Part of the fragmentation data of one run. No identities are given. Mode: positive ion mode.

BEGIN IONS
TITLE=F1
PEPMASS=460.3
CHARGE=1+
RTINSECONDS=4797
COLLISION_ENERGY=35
151.1 90
154.9 218
165.3 69
173.1 61
191.0 76
245.2 692
263.2 999
277.2 94
284.0 56
289.0 158
306.2 378
307.2 84
317.8 73
337.3 67
362.3 103
417.1 387
442.3 449
443.3 57
END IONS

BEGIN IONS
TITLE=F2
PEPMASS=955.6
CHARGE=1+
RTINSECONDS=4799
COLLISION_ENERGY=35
306.3 36
307.1 13
337.6 209
338.5 60
339.3 71
360.1 28
427.2 36
460.2 67
461.3 37
462.4 13
478.1 493
479.1 999
480.2 513
643.6 51
730.5 11
736.6 62
865.5 75
883.5 58
END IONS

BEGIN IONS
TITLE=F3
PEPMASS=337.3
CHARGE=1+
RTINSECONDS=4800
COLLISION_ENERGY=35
104.9 201
107.0 351
109.0 257
119.0 287
120.9 446
131.0 209
133.1 293
135.0 490
145.0 237
146.9 262
149.0 408
161.1 247
163.0 398
175.1 304
177.0 347
245.3 213
263.3 271
319.3 999
END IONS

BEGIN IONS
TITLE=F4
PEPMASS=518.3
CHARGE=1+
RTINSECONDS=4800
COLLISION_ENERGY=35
184.0 556
457.3 10
474.4 12
475.3 33
500.3 999
END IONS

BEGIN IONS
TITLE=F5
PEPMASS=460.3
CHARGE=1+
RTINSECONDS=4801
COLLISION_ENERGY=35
154.9 249
161.1 65
163.1 49
205.3 48
245.2 539
263.3 999
277.2 72
279.2 71
289.2 67
306.4 495
335.1 48
337.3 130
340.0 64
399.7 61
417.1 502
425.3 144
441.8 70
442.5 154
END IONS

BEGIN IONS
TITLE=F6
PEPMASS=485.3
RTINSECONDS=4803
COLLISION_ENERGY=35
187.2 88
233.1 130
244.5 78
279.3 77
310.9 120
347.2 105
371.0 88
400.3 95
409.0 107
425.1 83
439.4 362
442.7 114
449.3 172
456.3 180
457.1 95
467.0 999
469.3 108
475.8 94
END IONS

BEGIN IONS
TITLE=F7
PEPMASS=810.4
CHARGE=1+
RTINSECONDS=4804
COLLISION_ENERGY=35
243.4 15
247.0 82
259.1 22
261.0 19
273.3 16
287.2 25
393.3 120
411.3 21
439.3 999
452.4 15
531.1 30
712.2 19
776.5 19
791.3 11
792.4 28
END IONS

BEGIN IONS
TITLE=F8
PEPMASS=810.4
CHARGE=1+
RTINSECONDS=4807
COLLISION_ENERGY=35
234.9 14
241.3 12
245.2 19
247.1 40
248.9 13
269.2 11
297.2 15
355.3 11
393.4 133
399.6 10
421.3 44
439.3 999
452.8 11
543.3 13
676.9 12
775.0 21
778.2 12
793.1 21
END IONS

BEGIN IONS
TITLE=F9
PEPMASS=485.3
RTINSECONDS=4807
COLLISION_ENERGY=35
227.0 31
261.2 27
289.3 46
313.4 95
343.7 32
353.3 33
397.3 44
399.1 72
425.4 98
427.6 36
430.1 48
435.8 32
442.3 91
449.3 371
466.9 999
467.6 75
471.4 26
476.8 113
END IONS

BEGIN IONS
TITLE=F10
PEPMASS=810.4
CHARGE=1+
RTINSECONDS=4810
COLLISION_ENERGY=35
247.1 49
249.1 27
261.2 28
269.1 16
297.3 11
393.3 140
421.2 17
439.2 999
513.6 15
END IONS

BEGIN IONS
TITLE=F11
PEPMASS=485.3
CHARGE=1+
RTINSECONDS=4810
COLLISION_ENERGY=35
199.1 52
345.7 115
349.4 58
352.4 48
413.8 43
418.8 77
432.4 67
435.3 48
441.3 135
443.9 75
449.3 532
451.1 71
457.5 49
458.2 58
464.7 121
466.5 166
467.1 999
469.5 67
END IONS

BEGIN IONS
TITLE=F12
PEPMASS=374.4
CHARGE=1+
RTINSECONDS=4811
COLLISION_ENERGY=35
117.9 14
121.9 64
294.3 18
312.4 33
326.3 999
330.4 15
338.5 40
356.4 500
358.3 16
END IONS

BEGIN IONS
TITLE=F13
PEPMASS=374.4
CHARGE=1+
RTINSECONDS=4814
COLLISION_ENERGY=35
118.0 18
122.0 56
294.3 23
312.3 37
326.3 999
338.4 47
356.3 458
END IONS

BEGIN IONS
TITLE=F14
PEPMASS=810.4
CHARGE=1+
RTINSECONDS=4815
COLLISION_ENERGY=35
245.2 17
247.1 77
247.9 37
249.4 21
258.9 20
261.1 33
262.2 27
344.3 26
393.4 120
394.4 101
421.4 17
422.5 20
439.3 752
440.3 999
713.7 17
747.5 19
792.3 41
793.4 46
END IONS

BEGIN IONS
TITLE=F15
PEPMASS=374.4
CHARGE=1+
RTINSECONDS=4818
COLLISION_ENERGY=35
118.0 16
121.9 65
294.4 22
312.4 41
326.3 999
338.3 59
356.4 502
END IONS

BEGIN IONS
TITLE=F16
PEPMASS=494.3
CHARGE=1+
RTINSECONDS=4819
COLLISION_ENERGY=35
184.0 399
476.3 999
END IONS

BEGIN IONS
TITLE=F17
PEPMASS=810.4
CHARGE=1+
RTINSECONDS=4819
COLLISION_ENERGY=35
234.0 15
245.3 22
247.1 98
248.1 59
248.9 12
255.4 19
270.2 16
289.1 18
329.2 16
354.5 13
356.3 14
393.4 221
394.5 120
439.3 921
440.4 999
584.9 15
741.7 22
776.3 24
END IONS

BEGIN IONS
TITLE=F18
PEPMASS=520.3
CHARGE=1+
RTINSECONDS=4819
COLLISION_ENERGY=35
184.0 19
243.2 64
261.1 127
335.3 417
345.2 131
415.2 238
422.3 21
433.2 11
502.1 999
END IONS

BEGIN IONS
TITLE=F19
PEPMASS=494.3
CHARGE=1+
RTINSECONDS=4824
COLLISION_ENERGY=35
183.9 343
476.3 999
END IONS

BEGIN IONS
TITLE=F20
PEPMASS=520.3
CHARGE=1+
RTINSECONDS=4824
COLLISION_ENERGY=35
184.1 19
185.0 10
243.2 60
261.3 126
317.2 13
335.2 422
345.0 139
348.2 34
415.2 261
422.5 17
433.2 20
502.1 999
END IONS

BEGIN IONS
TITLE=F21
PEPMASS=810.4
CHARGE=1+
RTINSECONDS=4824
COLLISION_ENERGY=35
231.1 17
235.1 24
243.2 12
247.1 62
248.0 12
248.9 20
257.0 15
261.1 13
276.2 13
310.3 14
372.1 14
393.4 146
394.4 96
421.3 31
439.3 999
440.2 724
585.4 32
793.4 15
END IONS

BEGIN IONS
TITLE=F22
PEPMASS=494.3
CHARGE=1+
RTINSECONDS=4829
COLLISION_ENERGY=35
184.0 319
476.3 999
END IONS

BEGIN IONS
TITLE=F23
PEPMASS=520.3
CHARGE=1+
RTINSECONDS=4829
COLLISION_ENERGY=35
163.1 10
184.0 24
243.2 62
261.1 107
335.3 435
345.2 180
348.4 22
415.2 266
422.4 14
433.1 11
502.2 999
END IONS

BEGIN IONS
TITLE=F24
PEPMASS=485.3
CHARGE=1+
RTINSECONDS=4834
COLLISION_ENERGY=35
185.1 226
193.0 245
203.5 305
225.1 684
309.6 323
327.2 296
355.1 209
380.3 183
383.2 303
406.9 999
411.8 183
413.3 243
439.0 183
443.4 296
467.0 918
467.7 347
469.3 314
485.3 353
END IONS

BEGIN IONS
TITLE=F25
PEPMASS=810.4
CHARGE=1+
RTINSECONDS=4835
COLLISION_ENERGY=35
245.2 14
247.1 76
261.2 50
269.2 13
315.3 11
393.5 116
403.5 12
421.3 37
439.3 999
791.5 20
END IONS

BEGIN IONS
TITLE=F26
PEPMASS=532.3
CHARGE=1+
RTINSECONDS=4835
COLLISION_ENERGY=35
260.8 75
282.7 69
297.1 82
346.2 52
353.4 567
386.3 89
398.3 92
412.3 59
414.3 102
434.9 52
497.3 999
500.3 73
503.0 93
504.2 82
505.5 48
507.7 63
514.3 297
515.2 616
END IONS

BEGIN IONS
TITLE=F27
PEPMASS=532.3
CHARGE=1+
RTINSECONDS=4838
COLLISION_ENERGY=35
170.0 66
260.2 43
261.1 72
281.9 110
335.3 206
350.9 50
353.3 999
403.1 47
462.5 61
471.0 40
479.0 74
486.9 108
496.6 204
497.3 512
501.2 59
514.5 417
515.2 148
522.1 79
END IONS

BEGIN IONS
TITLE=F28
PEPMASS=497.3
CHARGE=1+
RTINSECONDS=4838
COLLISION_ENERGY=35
173.1 84
243.2 120
261.3 208
303.2 94
315.3 82
317.3 70
327.3 116
333.3 76
335.3 999
351.2 191
369.3 233
377.2 70
387.3 80
405.2 85
425.3 72
443.3 310
461.3 309
479.3 397
END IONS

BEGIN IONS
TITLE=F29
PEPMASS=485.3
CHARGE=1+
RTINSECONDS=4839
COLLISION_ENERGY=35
169.0 498
195.2 319
210.9 222
225.1 366
279.2 463
294.9 330
309.1 447
311.1 170
380.1 450
384.6 324
406.1 291
408.2 169
426.3 485
431.6 999
441.1 474
449.4 261
467.3 469
471.3 874
END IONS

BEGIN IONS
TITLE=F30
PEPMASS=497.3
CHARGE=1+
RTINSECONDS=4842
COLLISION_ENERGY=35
173.0 94
243.2 100
261.1 211
303.3 85
315.2 77
327.2 70
333.2 84
335.3 999
341.2 63
351.3 221
369.2 221
377.3 85
387.3 87
405.3 94
425.2 86
443.4 363
461.2 288
479.2 441
END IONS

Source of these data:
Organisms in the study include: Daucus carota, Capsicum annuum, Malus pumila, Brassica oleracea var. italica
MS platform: LTQ-FT (Thermo Fisher Scientific)
Sample: isolate: KDRI2022_SE62_KP013; tissue: shoot; organism: Spinacia oleracea
Title: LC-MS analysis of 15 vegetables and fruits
